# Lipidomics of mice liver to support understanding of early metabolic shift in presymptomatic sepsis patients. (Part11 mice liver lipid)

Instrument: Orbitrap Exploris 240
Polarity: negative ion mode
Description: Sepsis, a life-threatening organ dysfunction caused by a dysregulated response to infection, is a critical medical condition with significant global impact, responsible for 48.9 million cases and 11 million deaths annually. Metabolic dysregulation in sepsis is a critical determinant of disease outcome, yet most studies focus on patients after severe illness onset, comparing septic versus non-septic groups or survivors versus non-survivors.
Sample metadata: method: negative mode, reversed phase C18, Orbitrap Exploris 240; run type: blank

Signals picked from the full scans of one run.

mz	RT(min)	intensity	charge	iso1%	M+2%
219.845	0.54	6.8e5	-	-	-
255.822	0.54	4.4e5	-	-	-
221.842	0.54	4.3e5	-	-	-
257.819	0.54	4.2e5	-	-	-
207.837	0.54	4.2e5	-	-	-
205.840	0.54	3.5e5	-	-	-
201.802	0.54	1.8e5	-	-	-
259.816	0.54	1.4e5	-	-	-
215.868	0.54	1.2e5	-	-	-
492.109	0.54	9.6e4	-	-	-
494.106	0.54	9.2e4	-	-	-
218.817	0.55	1.0e6	-	-	-
220.814	0.55	1.0e6	-	-	-
278.829	0.55	3.0e5	-	-	-
228.846	0.55	2.5e5	-	-	-
280.825	0.55	2.0e5	-	-	-
242.898	0.55	1.6e5	-	-	-
230.843	0.55	1.6e5	-	-	-
269.933	0.55	1.5e5	-	-	-
244.895	0.55	1.4e5	-	-	-
242.852	0.55	1.3e5	-	-	-
223.927	0.55	1.1e5	-	-	-
209.834	0.55	1.0e5	-	-	-
265.904	0.55	8.8e4	-	-	-
216.846	0.56	2.8e5	1	14	48
214.849	0.56	2.8e5	-	-	-
219.950	0.56	9.1e4	-	-	-
298.943	0.58	5.2e6	1	4	-
311.002	0.64	9.3e5	1	17	10
329.927	0.64	1.4e5	-	-	-
306.937	0.64	9.3e4	-	-	-
357.008	0.65	1.1e6	1	19	10
223.028	0.65	5.8e5	-	-	-
282.009	0.65	2.5e5	-	-	-
342.992	0.65	1.8e5	-	-	-
367.900	0.65	8.9e4	-	-	-
281.010	0.66	2.6e6	-	-	-
283.006	0.66	2.1e5	-	-	-
299.935	0.66	1.6e5	-	-	-
365.904	0.66	1.2e5	-	-	-
